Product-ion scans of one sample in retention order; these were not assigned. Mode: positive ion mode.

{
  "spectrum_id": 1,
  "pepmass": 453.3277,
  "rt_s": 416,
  "mz": [81.077,95.090,107.089,115.040,116.045,119.089,133.104,135.083,135.120,137.062,147.122,149.017,149.134,161.136,165.096,177.098,191.183,198.132,361.275,377.241],
  "abundance": [17,8,12,100,14,16,9,8,14,15,11,16,9,7,31,10,7,19,36,7]
}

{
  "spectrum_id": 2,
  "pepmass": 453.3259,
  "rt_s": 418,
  "mz": [95.091,99.082,115.040,137.062,145.107,149.099,159.120,165.093,177.099,313.162,317.247],
  "abundance": [27,31,80,33,28,36,24,77,34,24,100]
}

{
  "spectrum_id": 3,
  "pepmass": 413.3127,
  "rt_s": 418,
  "mz": [81.073,93.073,95.090,107.090,109.106,121.069,123.120,133.105,135.120,136.125,137.063,138.066,145.104,149.134,151.084,153.132,159.121,163.079,177.094,177.168,178.096,189.094,191.112,203.108,217.123,273.193,351.191,395.297],
  "abundance": [9,5,7,7,6,5,8,13,14,5,100,5,5,5,6,9,8,25,62,6,7,8,25,8,5,5,5,4]
}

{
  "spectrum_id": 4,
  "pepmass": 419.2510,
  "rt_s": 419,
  "mz": [81.076,95.090,97.069,109.104,121.106,123.122,133.104,135.120,151.079,151.113,154.065,159.121,161.134,167.076,169.088,181.089,187.151,189.060,195.104,197.083,198.086,205.090,209.085,231.105,235.099,237.113,369.197,399.324],
  "abundance": [8,10,6,7,6,11,10,6,9,7,6,7,6,6,9,12,7,5,7,100,13,5,6,13,12,8,6,6]
}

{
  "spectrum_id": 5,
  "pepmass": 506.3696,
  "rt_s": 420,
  "mz": [86.101,104.111,105.074,105.115,121.105,125.004,131.072,141.022,143.015,149.098,161.135,166.065,181.030,182.030,184.076,185.082,203.104,240.101,241.104,250.195,503.349,504.347],
  "abundance": [17,69,3,5,3,36,8,3,4,3,4,6,30,3,100,7,3,32,4,3,3,4]
}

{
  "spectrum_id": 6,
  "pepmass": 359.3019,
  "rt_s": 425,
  "mz": [81.074,93.073,95.090,107.088,109.104,121.104,133.107,135.121,147.121,149.136,161.134,163.151,195.141,209.163,331.090,359.299],
  "abundance": [64,53,54,55,69,69,47,91,45,99,44,100,56,43,44,59]
}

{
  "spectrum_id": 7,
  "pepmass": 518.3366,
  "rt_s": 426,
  "mz": [87.049,103.043,117.095,131.074,159.116,163.116,184.078,277.218,313.210,433.233,482.323,482.818,515.370,516.375],
  "abundance": [62,38,57,33,24,24,97,27,26,35,44,25,100,54]
}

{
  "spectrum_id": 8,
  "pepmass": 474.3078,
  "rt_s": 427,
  "mz": [107.090,131.070,145.105,151.081,161.136,165.094,166.100,181.084,189.130,199.150,201.099,203.116,313.208,353.207,438.289,438.794,439.297,461.281,471.344,474.301],
  "abundance": [7,10,4,5,5,8,4,6,7,4,7,6,4,4,42,18,13,5,6,100]
}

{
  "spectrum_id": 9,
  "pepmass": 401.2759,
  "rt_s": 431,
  "mz": [95.088,107.090,123.085,123.117,133.106,135.083,135.122,137.065,145.106,147.120,149.137,150.073,151.079,152.084,159.123,163.077,165.097,177.094,191.109,192.112,201.165,203.105,205.124,217.124,219.142,340.355,383.334],
  "abundance": [5,4,5,5,5,5,5,4,3,7,4,4,100,12,4,4,3,9,43,6,4,3,12,2,3,3,2]
}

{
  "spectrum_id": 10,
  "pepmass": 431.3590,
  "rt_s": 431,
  "mz": [93.075,95.091,97.067,105.073,107.089,109.104,133.105,135.121,137.063,147.119,149.099,149.136,150.103,159.119,161.138,173.137,175.152,177.131,187.150,189.169,199.152,201.167,215.177,257.229,395.333,413.345,414.346,429.323],
  "abundance": [7,15,10,9,12,9,14,10,9,23,100,17,13,9,16,8,11,16,8,10,8,10,14,9,12,31,13,37]
}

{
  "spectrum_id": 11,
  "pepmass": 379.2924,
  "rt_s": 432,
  "mz": [95.088,111.048,120.069,123.048,124.052,137.060,149.063,151.076,263.211,333.283,353.203,361.276,362.271],
  "abundance": [4,4,4,100,8,6,5,3,3,10,4,20,5]
}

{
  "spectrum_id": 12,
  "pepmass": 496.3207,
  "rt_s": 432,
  "mz": [81.074,98.989,104.112,155.014,184.075,229.049,389.212,468.320,493.299,494.289],
  "abundance": [16,25,15,100,32,16,17,15,16,16]
}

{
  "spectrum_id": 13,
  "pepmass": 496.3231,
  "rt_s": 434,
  "mz": [95.090,98.989,155.016,184.077,389.218,494.314],
  "abundance": [57,58,100,63,45,69]
}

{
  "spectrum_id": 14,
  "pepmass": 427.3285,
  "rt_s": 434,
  "mz": [95.092,107.091,109.106,121.104,123.122,133.103,135.084,135.121,147.122,149.100,149.135,151.079,152.083,153.131,157.103,161.136,165.096,175.115,177.092,189.130,191.110,205.126,219.142,255.209,324.327,339.222,357.234,366.296],
  "abundance": [3,4,5,6,3,5,5,8,5,2,3,100,12,3,2,2,4,7,5,6,18,7,2,2,6,7,3,4]
}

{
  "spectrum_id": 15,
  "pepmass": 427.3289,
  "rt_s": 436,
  "mz": [95.090,109.105,123.083,123.119,133.105,135.120,149.136,151.079,152.082,153.131,165.094,177.094,189.094,191.110,192.113,203.111,203.183,205.125,206.130,217.124,339.221,357.232],
  "abundance": [3,2,3,3,2,5,3,100,12,2,2,5,2,24,5,3,2,11,3,2,4,4]
}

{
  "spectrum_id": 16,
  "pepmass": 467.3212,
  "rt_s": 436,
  "mz": [135.082,149.101,193.121,194.131,261.185,295.168,317.248,318.250,319.252,381.243,464.306,465.302],
  "abundance": [2,4,2,10,3,2,100,30,3,2,2,17]
}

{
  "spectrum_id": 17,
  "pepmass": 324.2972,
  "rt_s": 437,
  "mz": [62.066,67.060,79.059,81.075,83.090,91.059,93.074,95.090,97.106,98.064,105.074,107.089,109.105,119.089,121.106,123.121,133.105,135.121,137.137,147.120,149.136,161.137,163.153,245.230,263.240,306.282,307.269,324.294],
  "abundance": [15,24,22,81,14,24,26,100,9,10,19,20,60,19,20,20,27,19,11,20,10,16,10,9,12,91,33,15]
}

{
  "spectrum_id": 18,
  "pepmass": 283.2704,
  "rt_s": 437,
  "mz": [69.075,71.090,79.060,81.075,83.090,93.075,95.089,97.069,97.106,105.049,107.090,109.105,111.085,111.121,121.105,123.120,125.100,135.121,139.116,149.136,150.136,153.132,163.152,167.110,177.169,181.163,191.182,247.242],
  "abundance": [44,9,20,43,72,57,86,32,55,10,57,39,29,19,59,17,30,100,38,71,10,29,47,13,27,10,14,11]
}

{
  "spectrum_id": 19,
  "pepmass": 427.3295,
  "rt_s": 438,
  "mz": [81.074,93.076,95.090,105.075,109.105,119.090,123.085,123.122,133.106,135.121,147.118,149.136,151.079,152.081,153.059,157.105,159.120,161.136,163.151,165.094,177.096,191.110,191.183,192.114,201.167,205.127,339.221,357.231],
  "abundance": [5,5,6,5,7,5,5,5,6,6,3,3,100,12,6,3,3,4,3,9,4,19,4,4,3,13,5,3]
}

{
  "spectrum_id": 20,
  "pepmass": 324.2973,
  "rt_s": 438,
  "mz": [62.066,67.060,69.075,79.059,81.075,83.090,91.059,93.074,95.090,96.093,98.064,105.074,107.090,109.105,119.089,121.105,123.121,133.105,135.120,137.136,147.120,149.136,161.136,175.152,245.229,263.241,306.282,307.268],
  "abundance": [16,31,9,19,78,13,20,29,100,7,8,22,19,48,19,17,18,23,12,10,15,8,12,8,9,10,73,24]
}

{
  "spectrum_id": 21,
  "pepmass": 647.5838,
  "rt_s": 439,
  "mz": [62.067,123.121,133.103,245.229,263.239,306.281,307.265,324.292,325.296,326.297,346.274,347.279,645.433],
  "abundance": [2,3,2,2,5,6,8,100,22,3,13,4,3]
}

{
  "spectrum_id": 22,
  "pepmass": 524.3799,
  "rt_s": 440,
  "mz": [86.100,104.111,117.094,125.003,184.076,184.956,185.080,258.114,341.307,489.322,489.827,506.364,507.364,524.373],
  "abundance": [5,26,3,8,100,2,8,4,3,5,3,4,2,26]
}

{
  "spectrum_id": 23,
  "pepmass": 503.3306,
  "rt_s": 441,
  "mz": [103.080,105.074,131.072,145.103,179.147,187.149,192.053,194.108,201.103,403.235,467.232,467.309,467.813,468.316,500.382,501.359],
  "abundance": [10,7,12,7,7,7,6,8,8,8,9,100,59,19,15,22]
}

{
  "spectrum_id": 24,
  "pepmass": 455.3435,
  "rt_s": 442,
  "mz": [93.071,109.105,115.040,121.105,135.121,147.120,149.137,165.095,227.150,363.292],
  "abundance": [14,27,100,33,22,17,21,51,16,21]
}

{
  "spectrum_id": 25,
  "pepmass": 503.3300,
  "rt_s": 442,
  "mz": [99.086,122.032,129.073,131.076,164.040,165.094,429.320,467.312,467.815,468.315,500.387,501.349,501.387,503.323],
  "abundance": [3,6,3,9,4,3,3,37,44,15,8,13,6,100]
}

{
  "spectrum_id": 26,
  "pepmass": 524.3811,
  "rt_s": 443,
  "mz": [86.102,87.048,104.112,117.096,125.005,184.077,185.080,258.108,341.308,353.306,506.364,507.365],
  "abundance": [3,3,21,2,4,100,7,3,4,3,3,2]
}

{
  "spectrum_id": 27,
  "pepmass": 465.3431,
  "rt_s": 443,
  "mz": [93.074,109.105,121.107,135.119,147.118,149.101,161.136,164.110,165.094,175.148,187.151,189.167,294.322,313.224,317.246,381.274,427.359,463.300],
  "abundance": [29,49,36,31,37,100,33,27,74,32,27,39,43,39,24,39,37,39]
}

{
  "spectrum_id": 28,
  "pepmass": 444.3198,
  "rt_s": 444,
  "mz": [83.090,95.089,109.105,119.052,121.106,123.048,123.122,133.105,135.120,136.079,137.080,137.139,145.107,147.049,147.120,149.101,151.079,165.058,165.094,166.061,177.128,182.085,189.130,191.110,205.124,215.180,427.359,441.331],
  "abundance": [10,17,13,17,14,12,9,8,8,100,10,8,12,10,10,24,47,78,29,8,10,56,13,8,12,9,20,8]
}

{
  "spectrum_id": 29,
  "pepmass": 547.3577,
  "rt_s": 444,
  "mz": [87.049,103.047,104.111,125.003,184.076,236.073,375.208,487.276,491.280,501.311,544.366,545.344],
  "abundance": [6,7,22,8,100,8,5,16,5,6,8,12]
}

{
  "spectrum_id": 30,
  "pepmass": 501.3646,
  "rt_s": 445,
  "mz": [59.054,87.048,108.093,117.095,201.100,413.301,467.313,467.807,498.369,499.378],
  "abundance": [5,6,6,7,5,15,17,11,10,100]
}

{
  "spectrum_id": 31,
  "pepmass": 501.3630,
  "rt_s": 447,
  "mz": [87.050,99.085,108.089,131.072,175.138,467.311,467.813,483.346,498.359,499.258,499.377,501.357],
  "abundance": [2,2,1,2,2,5,2,2,3,2,11,100]
}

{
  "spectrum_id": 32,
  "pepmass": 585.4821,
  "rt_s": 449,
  "mz": [81.075,95.091,109.105,121.104,123.120,131.074,133.104,135.121,137.134,147.119,161.136,165.094,165.131,179.147,217.200,235.210,243.217,253.218,261.223,262.226,279.235,280.238,297.245,298.248,547.346,567.462,583.361,583.859],
  "abundance": [5,14,15,8,8,14,7,8,6,8,6,9,5,7,8,12,7,8,22,5,100,26,23,7,5,8,31,15]
}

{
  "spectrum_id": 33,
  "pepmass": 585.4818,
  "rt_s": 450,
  "mz": [81.075,95.092,107.088,109.106,117.095,121.103,123.121,131.073,135.121,147.119,159.121,161.135,165.095,175.148,177.132,217.198,235.208,253.221,261.226,279.235,280.238,297.244,547.349,547.858,548.352,567.452,583.360,583.861],
  "abundance": [8,7,8,6,7,6,6,21,7,7,5,10,5,6,10,5,5,7,19,100,17,19,8,7,5,5,31,16]
}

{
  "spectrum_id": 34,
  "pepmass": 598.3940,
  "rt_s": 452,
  "mz": [59.056,87.050,99.083,103.043,108.091,115.079,117.095,118.098,131.074,135.123,137.112,157.126,163.101,175.136,209.098,233.180,313.203,331.211,337.254,361.184,419.225,462.266,562.375,562.872,569.377,569.877,569.922,593.349],
  "abundance": [24,56,38,54,47,43,98,24,47,24,28,57,24,100,25,52,24,36,48,57,51,52,47,59,65,23,21,47]
}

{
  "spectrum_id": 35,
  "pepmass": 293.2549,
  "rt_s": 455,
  "mz": [67.059,79.059,81.075,82.077,83.088,91.059,93.074,95.090,105.074,107.089,109.106,117.075,119.089,121.105,123.121,131.089,133.104,135.121,137.136,145.105,149.136,159.122,161.137,163.154,173.139,177.131,187.155,261.221],
  "abundance": [21,18,81,6,6,15,38,100,14,18,34,6,10,18,21,16,9,27,7,7,13,13,8,6,9,7,9,8]
}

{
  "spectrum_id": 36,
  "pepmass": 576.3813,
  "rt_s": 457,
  "mz": [81.077,87.047,99.084,103.043,115.081,117.096,131.074,157.126,159.122,175.138,217.197,233.176,235.211,253.219,255.165,265.047,276.068,317.161,389.259,433.239,491.275,547.368,547.848,573.345,574.410],
  "abundance": [31,54,38,58,48,86,32,30,47,42,36,39,33,44,40,34,100,36,46,61,30,39,30,59,30]
}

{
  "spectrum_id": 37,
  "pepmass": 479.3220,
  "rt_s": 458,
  "mz": [133.105,149.139,161.136,165.096,175.155,187.038,205.126,315.232,327.191,395.254,396.263,479.315],
  "abundance": [1,1,2,3,1,3,2,1,4,10,4,100]
}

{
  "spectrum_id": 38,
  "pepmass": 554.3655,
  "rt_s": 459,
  "mz": [87.051,89.065,117.059,117.092,131.075,133.088,145.090,175.139,177.115,313.274,314.282,331.209,389.216,447.296,505.298,525.356,525.854,526.359],
  "abundance": [42,21,35,35,20,56,82,21,26,100,20,21,37,32,24,87,53,23]
}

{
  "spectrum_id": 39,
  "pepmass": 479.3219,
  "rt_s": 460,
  "mz": [135.120,149.102,149.134,165.095,175.094,175.118,179.076,187.042,233.086,287.200,326.185,327.196,328.194,395.256,396.260,461.301,462.300],
  "abundance": [11,12,9,21,9,8,8,11,14,10,11,100,28,73,28,16,7]
}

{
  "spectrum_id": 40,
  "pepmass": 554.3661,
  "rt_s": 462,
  "mz": [117.095,145.090,313.204,313.283,389.214,447.266,517.290,525.349,525.865],
  "abundance": [30,33,31,43,43,69,38,100,78]
}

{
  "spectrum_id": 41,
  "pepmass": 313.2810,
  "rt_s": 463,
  "mz": [67.059,69.075,79.059,81.075,83.091,91.059,93.074,95.090,97.069,97.105,105.074,107.090,109.105,111.084,111.120,119.089,121.105,123.120,133.105,135.121,137.100,147.121,149.136,161.136,163.151,175.150,245.228,263.241],
  "abundance": [13,15,17,56,26,16,33,100,18,28,24,41,56,11,11,32,44,27,39,40,11,36,32,28,21,20,16,16]
}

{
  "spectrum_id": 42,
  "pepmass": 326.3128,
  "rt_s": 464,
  "mz": [62.066,69.073,79.059,81.075,83.091,84.092,93.075,95.090,97.105,107.089,109.106,111.121,121.106,122.109,123.121,125.102,135.121,139.114,149.135,163.154,165.166,247.242,265.257,308.297,309.283,310.283,311.284],
  "abundance": [7,3,12,24,17,5,20,27,12,18,13,8,26,5,6,4,43,4,11,5,4,9,8,100,65,13,3]
}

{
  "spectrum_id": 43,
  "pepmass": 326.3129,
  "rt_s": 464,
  "mz": [62.066,67.060,69.075,79.059,81.075,83.090,93.073,95.090,97.069,97.104,107.089,109.105,110.105,111.083,111.119,121.105,122.107,123.119,135.121,149.136,151.153,163.151,165.167,247.244,265.254,308.297,309.283,310.284],
  "abundance": [13,9,21,8,25,30,17,39,8,15,16,24,3,6,5,28,4,4,39,14,3,6,3,8,8,100,64,12]
}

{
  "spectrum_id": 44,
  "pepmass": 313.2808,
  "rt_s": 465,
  "mz": [67.059,69.074,79.059,81.075,83.090,91.058,93.075,95.090,97.069,97.105,105.074,107.089,109.105,111.084,119.089,121.105,123.086,123.121,133.105,135.120,137.135,147.120,149.136,161.135,163.150,175.152,189.168,245.230],
  "abundance": [11,15,19,56,29,18,31,100,20,25,16,25,57,13,27,47,10,27,39,33,15,33,34,22,20,20,11,15]
}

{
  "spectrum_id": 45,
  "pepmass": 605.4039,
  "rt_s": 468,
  "mz": [81.036,87.048,99.084,103.044,108.091,111.123,115.078,117.095,147.071,157.127,165.094,166.098,175.137,233.178,277.221,389.247,431.387,433.245,447.299,491.296,547.697,549.314,576.389,576.889,577.385,602.387,603.323,603.397],
  "abundance": [3,11,12,6,6,4,9,25,3,15,100,11,11,5,6,4,7,8,4,5,4,4,17,10,4,4,5,5]
}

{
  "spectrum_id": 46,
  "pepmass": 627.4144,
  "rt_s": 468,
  "mz": [87.048,95.089,99.085,103.043,117.094,175.135,233.180,303.143,313.198,331.221,335.185,361.189,371.239,389.254,419.223,447.296,477.267,535.302,593.351,598.402,598.897,624.038,625.469],
  "abundance": [46,22,27,35,68,76,44,35,25,24,26,44,24,34,28,26,43,25,31,100,34,38,25]
}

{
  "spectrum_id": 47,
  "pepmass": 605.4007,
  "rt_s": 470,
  "mz": [99.085,103.044,115.080,117.095,139.115,157.127,165.094,166.100,175.138,233.181,265.047,277.218,331.221,375.199,433.239,491.292,547.704,549.321,576.391,576.883,577.396,603.331,603.420],
  "abundance": [36,26,28,33,19,21,100,18,18,19,18,24,18,29,18,23,27,19,45,26,18,21,30]
}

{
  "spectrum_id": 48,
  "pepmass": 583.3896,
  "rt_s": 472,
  "mz": [87.048,89.066,103.081,117.058,117.096,175.137,233.178,331.174,339.298,389.240,505.307,528.015,547.372,554.372,554.879,563.348,581.374],
  "abundance": [32,27,24,30,100,53,41,48,35,46,26,40,33,88,58,32,27]
}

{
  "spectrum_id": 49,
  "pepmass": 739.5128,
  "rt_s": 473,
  "mz": [86.101,87.104,116.074,117.078,117.095,120.084,121.088,233.168,261.163,263.142,264.144,265.149,336.289,346.276,347.278,364.286,365.287,376.221,431.366,459.360,460.363,461.366,477.369,478.377,624.437,625.443,737.486,737.990],
  "abundance": [61,5,43,3,5,48,5,25,16,100,19,4,5,20,3,18,3,5,4,98,32,4,16,6,8,3,39,33]
}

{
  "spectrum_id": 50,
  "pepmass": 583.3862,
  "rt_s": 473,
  "mz": [117.094,145.089,175.137,186.130,331.182,331.214,339.290,389.226,447.261,447.298,554.374,554.877,555.362,563.347,564.351],
  "abundance": [56,34,21,18,27,19,35,16,16,24,100,73,18,21,17]
}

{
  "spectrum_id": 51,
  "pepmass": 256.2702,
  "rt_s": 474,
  "mz": [71.055,74.065,88.080,97.108,100.080,102.096,116.112,256.266],
  "abundance": [1,2,7,1,3,10,3,100]
}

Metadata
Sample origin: Mus musculus
Acquired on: impact
Study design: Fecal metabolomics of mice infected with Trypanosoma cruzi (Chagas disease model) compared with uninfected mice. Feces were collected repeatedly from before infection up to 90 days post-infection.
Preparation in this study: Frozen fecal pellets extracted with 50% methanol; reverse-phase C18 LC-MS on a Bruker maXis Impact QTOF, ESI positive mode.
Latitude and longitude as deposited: 32.84 N, 117.26 W
Time: day 17 post-infection
Method: LC-MS C18 positive ESI, maXis Impact
Extract: 50% methanol
Treatment: uninfected control
Health: healthy
Material: feces
Infection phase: post
